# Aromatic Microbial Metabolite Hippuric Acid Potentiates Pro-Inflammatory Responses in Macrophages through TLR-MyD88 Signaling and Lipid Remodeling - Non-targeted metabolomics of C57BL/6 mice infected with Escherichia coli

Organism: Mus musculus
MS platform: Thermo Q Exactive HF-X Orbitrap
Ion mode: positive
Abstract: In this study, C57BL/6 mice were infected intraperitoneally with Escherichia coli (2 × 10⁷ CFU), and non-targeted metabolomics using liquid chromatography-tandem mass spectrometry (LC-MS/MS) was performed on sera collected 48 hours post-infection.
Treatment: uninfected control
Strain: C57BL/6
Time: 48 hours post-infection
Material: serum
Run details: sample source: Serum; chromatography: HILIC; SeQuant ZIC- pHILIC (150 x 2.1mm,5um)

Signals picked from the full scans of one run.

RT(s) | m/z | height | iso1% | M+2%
296 | 61.0399 | 3.9e8 | 0 | -
296 | 114.0665 | 1.1e7 | - | -
298 | 212.0955 | 1.9e7 | - | -
298 | 102.0665 | 1.5e7 | 4 | -
299 | 61.0399 | 3.7e8 | 0 | -
300 | 121.0723 | 1.8e8 | - | -
300 | 137.0461 | 5.4e7 | - | -
300 | 85.1324 | 3.0e7 | - | -
302 | 61.0399 | 3.7e8 | 1 | -
302 | 85.1324 | 3.2e7 | - | -
303 | 166.0867 | 1.5e7 | - | -
304 | 76.0759 | 1.4e7 | - | -
305 | 121.0723 | 1.6e8 | - | -
305 | 85.1324 | 4.2e7 | - | -
306 | 120.0812 | 1.5e7 | 12 | -
308 | 61.0400 | 2.6e8 | 1 | -
309 | 85.1324 | 5.1e7 | - | -
310 | 137.0462 | 6.7e7 | - | -
312 | 120.0812 | 3.8e7 | - | -
314 | 76.0759 | 2.1e7 | - | -
314 | 302.1253 | 1.1e7 | 13 | -
315 | 135.1019 | 8.9e6 | - | -
317 | 120.0812 | 7.5e7 | - | -
317 | 114.0666 | 1.7e7 | - | -
318 | 129.1050 | 1.1e7 | - | -
318 | 104.0709 | 9.8e6 | - | -
319 | 85.1324 | 8.5e7 | - | -
320 | 168.1234 | 7.4e6 | - | -
321 | 61.0399 | 1.5e8 | - | -
321 | 85.1325 | 9.8e7 | - | -
321 | 76.0759 | 3.1e7 | 3 | -
321 | 144.1023 | 1.6e7 | - | -
321 | 151.0969 | 1.1e7 | - | -
321 | 103.0545 | 9.2e6 | - | -
323 | 120.0811 | 1.1e8 | 9 | -
323 | 85.1324 | 9.7e7 | 2 | -
323 | 212.0956 | 4.2e7 | - | -
324 | 166.0867 | 2.4e8 | 10 | -
324 | 129.1049 | 1.5e7 | - | -
326 | 61.0400 | 1.6e8 | - | -
326 | 176.1139 | 4.0e7 | - | -
329 | 85.1324 | 8.6e7 | - | -
329 | 121.0844 | 7.7e6 | 4 | -
331 | 61.0399 | 1.4e8 | - | -
331 | 118.0866 | 2.7e7 | - | -
332 | 61.0400 | 1.5e8 | - | -
332 | 85.1324 | 6.4e7 | - | -
332 | 121.0723 | 5.5e7 | - | -
337 | 204.1236 | 5.7e7 | - | -
338 | 118.0866 | 1.2e8 | 5 | -
339 | 112.0509 | 2.4e7 | - | -
340 | 135.1019 | 9.8e6 | - | -
343 | 112.0509 | 2.5e7 | 4 | -
343 | 137.0462 | 1.2e7 | - | -
346 | 204.1235 | 2.3e8 | 10 | -
346 | 61.0400 | 1.2e8 | - | -
346 | 212.0956 | 3.7e7 | - | -
347 | 176.1140 | 8.0e6 | - | -
349 | 120.0811 | 1.8e7 | - | -
350 | 118.0865 | 8.2e8 | - | -
350 | 137.0462 | 1.3e7 | - | -
350 | 151.0969 | 7.7e6 | - | -
353 | 132.1023 | 8.2e7 | - | -
354 | 119.0899 | 5.9e7 | - | -
357 | 61.0400 | 3.4e7 | - | -
357 | 85.1325 | 1.5e7 | - | -
357 | 139.1194 | 1.3e7 | - | -
357 | 85.0287 | 9.9e6 | - | -
358 | 118.0865 | 1.4e9 | - | -
359 | 104.0709 | 2.1e7 | - | -
359 | 133.1056 | 1.4e7 | - | -
361 | 118.0893 | 1.2e7 | - | -
361 | 204.1292 | 7.2e6 | - | -
362 | 86.0967 | 4.5e7 | - | -
362 | 118.0841 | 1.4e7 | - | -
362 | 204.1188 | 9.2e6 | - | -
363 | 132.1023 | 3.4e8 | 0 | -
363 | 139.1194 | 3.0e7 | - | -
363 | 85.0287 | 1.4e7 | 4 | -
363 | 51.0305 | 7.4e6 | - | -
364 | 118.0865 | 1.4e9 | 6 | -
364 | 204.1235 | 9.5e8 | 10 | 1
364 | 61.0400 | 2.1e7 | - | -
364 | 51.0301 | 8.9e6 | - | -
365 | 212.0956 | 1.0e8 | - | -
367 | 171.1132 | 1.1e7 | - | -
367 | 118.0841 | 1.0e7 | - | -
368 | 132.1023 | 3.6e8 | 0 | -
368 | 86.0967 | 5.4e7 | - | -
370 | 194.0851 | 1.3e7 | - | -
373 | 61.0400 | 2.3e7 | - | -
374 | 132.1022 | 2.9e8 | - | -
374 | 86.0967 | 4.5e7 | - | -
374 | 166.0867 | 1.6e7 | - | -
374 | 171.1132 | 1.5e7 | - | -
374 | 130.0867 | 1.2e7 | - | -
374 | 120.0811 | 7.7e6 | - | -
374 | 141.1138 | 6.8e6 | - | -
375 | 149.0237 | 7.4e6 | - | -
376 | 86.0967 | 4.8e7 | - | -
379 | 104.0709 | 3.4e7 | - | -
379 | 137.0462 | 1.8e7 | - | -
379 | 135.1019 | 9.6e6 | - | -
379 | 141.1138 | 7.7e6 | - | -
383 | 118.0865 | 2.3e8 | - | -
383 | 86.0966 | 8.1e7 | 6 | -
383 | 92.1105 | 1.2e7 | - | -
384 | 133.1056 | 2.4e7 | - | -
384 | 194.0850 | 1.9e7 | - | -
385 | 139.1194 | 5.1e7 | - | -
385 | 138.0553 | 3.3e7 | - | -
385 | 150.0586 | 1.9e7 | - | -
386 | 132.1022 | 3.7e8 | 0 | -
386 | 86.0966 | 8.1e7 | 6 | -
388 | 212.0956 | 2.2e8 | - | -
388 | 104.0708 | 3.7e7 | - | -
388 | 171.1132 | 1.8e7 | 8 | -
388 | 209.0926 | 9.9e6 | 10 | -
390 | 135.1019 | 8.5e6 | - | -
391 | 150.0587 | 1.0e8 | - | -
391 | 138.0553 | 6.6e7 | - | -
391 | 139.1194 | 4.1e7 | 1 | -
391 | 248.1497 | 1.9e7 | 10 | 1
393 | 104.0709 | 3.7e7 | - | -
393 | 156.0725 | 3.1e7 | - | -
394 | 133.0321 | 3.1e7 | - | -
397 | 104.0709 | 4.0e7 | - | -
397 | 61.0400 | 1.4e7 | - | -
398 | 135.1019 | 9.2e6 | - | -
399 | 149.0238 | 6.8e6 | - | -
400 | 133.0322 | 3.3e7 | 5 | 4
400 | 104.0532 | 9.4e6 | - | -
401 | 150.0587 | 2.3e8 | 6 | 5
401 | 104.0708 | 4.8e7 | 4 | -
401 | 138.0491 | 7.1e6 | - | -
402 | 133.0322 | 3.4e7 | 5 | 4
403 | 104.0710 | 6.9e7 | - | -
403 | 156.0725 | 5.4e7 | 0 | 4
404 | 118.0866 | 3.8e7 | - | -
407 | 104.0709 | 1.4e8 | - | -
408 | 112.0509 | 1.4e7 | - | -
409 | 61.0400 | 1.8e7 | - | -
410 | 205.0977 | 5.4e7 | 11 | -
410 | 188.0711 | 3.2e7 | 10 | -
410 | 112.0509 | 2.7e7 | 6 | -
410 | 190.1078 | 7.9e6 | 8 | -
411 | 104.0709 | 1.9e8 | - | -
413 | 104.0709 | 1.8e8 | 5 | -
413 | 496.3406 | 9.0e6 | 25 | -
415 | 244.0934 | 2.8e7 | 8 | 1
416 | 104.0709 | 2.0e8 | 4 | -
418 | 112.0509 | 3.3e7 | - | -
418 | 194.0851 | 1.5e7 | - | -
418 | 171.1133 | 1.3e7 | - | -
419 | 206.1010 | 3.5e7 | 3 | -
420 | 188.0711 | 2.4e8 | 12 | -
422 | 205.0977 | 2.9e8 | 12 | 1
422 | 409.1877 | 1.5e7 | 26 | 3
424 | 118.0866 | 4.9e7 | - | -
424 | 148.0972 | 1.0e7 | - | -
425 | 146.0605 | 1.6e7 | 8 | -
425 | 159.0921 | 8.9e6 | - | -
425 | 144.0812 | 8.8e6 | 9 | -
425 | 149.0238 | 6.9e6 | - | -
426 | 118.0866 | 7.6e7 | 9 | -
426 | 227.0796 | 7.9e6 | 10 | -
427 | 194.0851 | 1.4e7 | - | -
428 | 130.0867 | 2.7e7 | - | -
428 | 72.0810 | 1.3e7 | - | -
431 | 212.0956 | 2.2e8 | 8 | 5
431 | 72.0810 | 2.4e7 | - | -
431 | 133.0611 | 9.9e6 | - | -
433 | 116.0710 | 1.6e7 | - | -
433 | 194.0851 | 1.4e7 | - | -
434 | 130.0867 | 4.5e7 | 7 | -
434 | 119.0899 | 1.9e7 | 3 | -
435 | 118.0866 | 3.4e8 | 6 | -
435 | 122.0847 | 8.6e6 | - | -
436 | 72.0810 | 3.3e7 | 4 | -
436 | 104.0709 | 2.9e7 | - | -
436 | 124.1005 | 2.4e7 | - | -
437 | 118.0866 | 3.8e8 | 0 | -
437 | 116.0710 | 1.6e8 | 12 | -
437 | 133.0612 | 4.6e7 | - | -
437 | 115.0506 | 1.8e7 | 9 | -
438 | 124.1005 | 2.4e7 | - | -
439 | 70.0654 | 7.6e6 | - | -
440 | 133.0612 | 1.1e8 | 4 | -
440 | 122.0847 | 1.0e8 | - | -
440 | 115.0507 | 3.7e7 | 2 | -
440 | 90.0553 | 8.4e6 | 3 | -
444 | 70.0654 | 1.2e7 | 6 | -
445 | 116.0709 | 7.1e8 | 6 | -
446 | 122.0848 | 1.4e8 | - | -
447 | 116.0710 | 6.8e8 | 6 | -
447 | 204.1236 | 9.2e6 | - | -
455 | 146.0816 | 9.4e6 | 7 | -
455 | 135.1019 | 8.4e6 | - | -
455 | 130.1594 | 7.2e6 | 7 | -
456 | 171.1133 | 1.1e7 | - | -
